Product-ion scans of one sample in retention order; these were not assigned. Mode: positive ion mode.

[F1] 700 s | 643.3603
m/z,I(rel)
69.069,80
109.100,57
121.067,64
123.116,47
133.102,100
135.080,64
135.117,46
149.098,47
157.101,95
177.058,64
187.112,83
191.068,45
197.097,66
201.125,49
211.112,97
213.129,60
225.126,52
261.162,51
275.140,50
297.183,82
311.162,61
313.182,72

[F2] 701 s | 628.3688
m/z,I(rel)
83.050,69
93.069,53
95.084,51
109.101,96
123.116,65
141.071,55
159.080,83
163.111,45
183.116,70
189.092,64
196.122,64
211.111,45
212.116,100
225.126,55
240.111,57
265.158,51
267.175,64
268.177,60
296.171,55
298.191,54
582.366,52
592.351,55

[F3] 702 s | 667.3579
m/z,I(rel)
123.077,1
159.113,1
193.158,1
198.062,1
203.141,1
219.135,1
311.161,3
335.161,1
337.175,2
339.186,1
353.172,14
354.176,2
369.164,1
486.234,1
505.308,1
633.375,1
649.351,1
667.361,100

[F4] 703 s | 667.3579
m/z,I(rel)
80.023,1
93.031,1
172.051,1
309.185,1
337.175,2
353.173,16
354.172,1
639.365,1
649.348,2
667.361,100

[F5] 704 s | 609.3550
m/z,I(rel)
81.073,23
107.088,33
109.104,31
119.088,17
121.104,45
123.120,27
147.084,16
159.084,68
173.100,16
175.114,19
175.152,17
199.115,20
211.115,22
225.131,34
239.146,20
253.126,19
267.179,42
277.161,27
295.173,41
296.180,26
297.188,100
609.361,25

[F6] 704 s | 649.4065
m/z,I(rel)
69.072,16
83.052,21
123.121,30
139.079,16
175.116,34
197.135,25
203.146,17
211.152,24
213.132,16
215.146,17
231.141,49
239.146,16
243.179,23
253.162,15
253.198,16
263.182,15
271.174,100
271.207,24
281.192,34
297.189,23
299.205,39
317.217,25

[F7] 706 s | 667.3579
m/z,I(rel)
107.085,1
144.055,1
169.061,1
309.180,1
310.184,1
311.160,1
335.165,1
337.179,3
338.189,1
353.173,18
354.179,1
439.242,1
513.261,1
605.355,1
639.362,1
649.356,1
667.362,100

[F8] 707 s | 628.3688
m/z,I(rel)
121.107,65
123.122,45
133.070,47
146.073,40
147.085,49
148.090,39
159.085,74
160.089,50
189.095,50
190.102,42
211.116,70
239.109,38
239.147,34
267.183,37
268.184,34
277.164,39
295.175,33
296.182,60
297.188,100
298.194,59
311.171,68
456.265,32

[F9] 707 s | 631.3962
m/z,I(rel)
83.052,17
93.075,26
95.090,25
121.106,20
131.089,19
175.116,63
189.097,26
189.132,29
203.147,22
211.154,31
213.134,28
215.147,22
225.131,18
231.144,80
241.164,27
243.143,23
253.201,24
271.175,100
281.196,40
299.205,76
315.199,18
317.214,21

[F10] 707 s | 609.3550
m/z,I(rel)
55.057,30
69.074,26
106.081,24
109.108,41
119.054,23
121.105,74
131.090,28
159.087,94
175.117,25
189.095,36
201.095,73
201.132,43
211.117,52
253.164,43
267.179,38
277.164,34
281.160,29
295.174,86
296.181,37
297.192,100
411.237,23
609.362,30

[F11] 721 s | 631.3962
m/z,I(rel)
107.047,22
107.084,13
123.079,11
175.110,42
189.089,24
189.126,22
211.147,22
213.126,12
215.141,13
223.146,12
225.126,12
231.137,51
241.157,15
243.137,12
243.171,13
253.157,12
253.193,18
271.168,100
271.203,41
281.189,41
299.200,63
317.212,13

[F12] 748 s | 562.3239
m/z,I(rel)
81.071,22
89.058,9
101.042,16
103.021,74
107.085,13
117.074,62
129.066,13
145.068,13
147.048,100
148.044,10
160.078,4
189.101,25
191.070,7
212.208,4
213.086,5
221.083,21
234.124,7
235.096,5
291.156,4
293.143,6
341.767,2
517.463,9

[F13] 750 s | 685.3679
m/z,I(rel)
167.067,3
207.102,2
230.090,7
243.096,3
244.140,2
252.127,5
285.164,3
301.154,5
327.154,2
353.172,3
369.166,2
395.286,2
413.191,1
431.232,3
488.320,2
526.775,2
530.229,1
640.408,2
666.640,2
667.357,18
681.636,1
685.374,100

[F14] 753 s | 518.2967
m/z,I(rel)
45.015,9
45.034,14
61.010,6
77.004,9
101.041,40
103.020,68
103.901,4
117.071,8
133.085,7
144.088,10
145.067,100
147.046,79
189.094,29
191.072,13
191.102,5
193.010,18
221.083,23
233.121,6
250.317,2
279.123,3
302.796,3
343.241,4

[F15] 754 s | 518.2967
m/z,I(rel)
45.034,36
73.049,13
77.005,22
89.058,13
101.040,13
103.022,100
103.075,2
107.084,16
125.059,24
133.086,13
145.069,92
147.047,81
161.097,9
183.115,5
183.128,2
189.094,29
221.960,2
255.171,7
315.193,7
341.256,3
479.137,5
487.922,6

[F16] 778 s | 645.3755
m/z,I(rel)
69.033,30
73.063,44
123.080,26
157.100,22
163.110,31
163.129,25
173.096,40
175.110,35
189.092,34
195.116,24
209.130,26
221.079,27
227.140,29
239.176,31
255.139,79
267.173,100
275.163,44
285.186,38
295.169,23
299.196,22
313.178,26
331.188,30

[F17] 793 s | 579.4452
m/z,I(rel)
55.053,2
85.102,4
86.097,68
87.099,3
100.112,45
121.099,1
126.055,3
139.074,1
198.185,15
210.150,2
224.061,2
226.181,100
257.152,1
305.336,1
353.280,11
452.342,1

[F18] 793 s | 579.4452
m/z,I(rel)
58.064,2
71.072,2
86.096,49
87.099,2
100.111,19
107.085,2
198.184,19
210.144,2
213.192,2
219.118,1
223.130,2
226.179,100
226.260,2
227.183,2
299.200,1
323.230,4
353.277,4

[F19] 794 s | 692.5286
m/z,I(rel)
58.064,3
86.096,50
113.097,2
121.097,1
129.089,3
139.073,2
166.082,3
177.159,3
198.182,5
210.148,26
226.179,100
227.183,7
297.254,2
353.230,1
353.278,19
354.280,2
383.250,2
395.070,2
409.050,2
579.444,2
633.332,1
692.535,6

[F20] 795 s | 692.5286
m/z,I(rel)
83.050,4
85.065,2
86.097,55
87.100,4
99.044,3
100.111,2
119.086,2
149.097,4
177.091,2
197.136,3
198.185,20
210.150,25
226.180,100
227.185,3
295.170,2
353.281,46
467.361,2
558.294,4
579.441,6
579.493,2
580.452,2
692.530,6

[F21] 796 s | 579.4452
m/z,I(rel)
58.064,2
69.069,1
85.101,6
86.096,52
100.111,23
169.101,2
173.094,1
198.186,18
210.148,1
226.181,100
226.261,2
227.177,1
227.235,2
323.229,4
353.281,9
523.504,1

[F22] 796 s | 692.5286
m/z,I(rel)
85.101,3
86.097,47
100.111,2
115.103,4
175.148,2
198.186,13
210.149,19
219.062,2
226.181,100
226.265,1
227.183,13
241.192,4
298.187,2
299.201,2
353.281,30
353.949,2
354.276,1
467.359,3
579.449,4
632.375,1
692.534,3

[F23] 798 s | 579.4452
m/z,I(rel)
44.048,1
85.102,4
86.097,79
87.099,4
100.113,21
123.942,3
156.103,2
172.188,1
197.095,1
198.185,25
226.181,100
227.184,7
251.108,4
323.226,2
353.280,9
354.274,4
415.183,2
579.447,3

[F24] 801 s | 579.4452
m/z,I(rel)
69.069,2
71.074,6
85.101,1
86.097,28
89.059,4
100.113,14
131.999,3
156.100,2
198.184,20
198.815,1
226.180,100
226.262,1
226.874,1
249.160,3
353.280,17
364.138,2
579.443,2

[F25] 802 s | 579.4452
m/z,I(rel)
86.096,72
100.111,24
156.101,5
198.181,4
226.180,100
226.243,2
227.180,2
227.779,3
227.900,1
296.213,2
319.215,1
353.279,5
377.155,2
386.081,1
395.787,2
579.442,5

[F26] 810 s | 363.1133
m/z,I(rel)
79.056,14
110.999,8
138.992,6
141.068,7
165.072,99
166.077,18
167.088,24
167.121,4
178.080,74
179.086,52
179.143,4
180.161,7
181.102,11
191.086,36
192.094,46
202.076,7
205.102,22
207.118,100
207.204,4
265.322,3
287.939,3
326.967,7

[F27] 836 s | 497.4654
m/z,I(rel)
44.049,2
61.077,7
62.061,1
83.048,2
123.116,3
147.062,3
176.070,1
197.132,2
197.201,18
198.187,100
215.212,22
215.976,1
219.103,1
242.198,1
307.311,22
308.297,64
308.366,1
309.301,4
323.387,2
325.322,17
380.734,1
479.453,4

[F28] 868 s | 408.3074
m/z,I(rel)
81.018,100
81.057,1
81.068,1
89.060,15
94.025,16
99.970,5
109.100,47
122.054,6
136.073,19
150.088,20
178.120,53
206.147,5
250.179,18
353.236,12

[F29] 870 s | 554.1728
m/z,I(rel)
57.069,28
71.084,15
73.047,100
73.097,2
89.059,71
89.112,2
137.125,6
207.031,35
207.107,2
223.063,72
223.153,2
266.999,79
267.063,6
281.051,12
282.043,7
295.134,4
341.016,20
355.070,47
356.066,15
356.188,2
386.968,8
452.408,11

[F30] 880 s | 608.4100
m/z,I(rel)
113.057,4
147.120,3
151.113,7
189.124,3
211.129,1
214.094,2
250.141,18
257.020,2
316.074,2
381.182,2
381.261,35
420.273,63
420.354,1
420.717,1
420.870,1
421.232,1
421.277,6
421.774,1
528.428,2
547.118,1
551.401,1
608.414,100

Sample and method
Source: Sandwithia guyanensis
Acquired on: 6520 Quadrupole Time-of-Flight LC/MS
Preparation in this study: Bark extract fractionated chromatographically; fractions analysed by LC-MS/MS in positive mode on an Agilent 6520 QTOF.
Material: bark
Fraction: F13
Data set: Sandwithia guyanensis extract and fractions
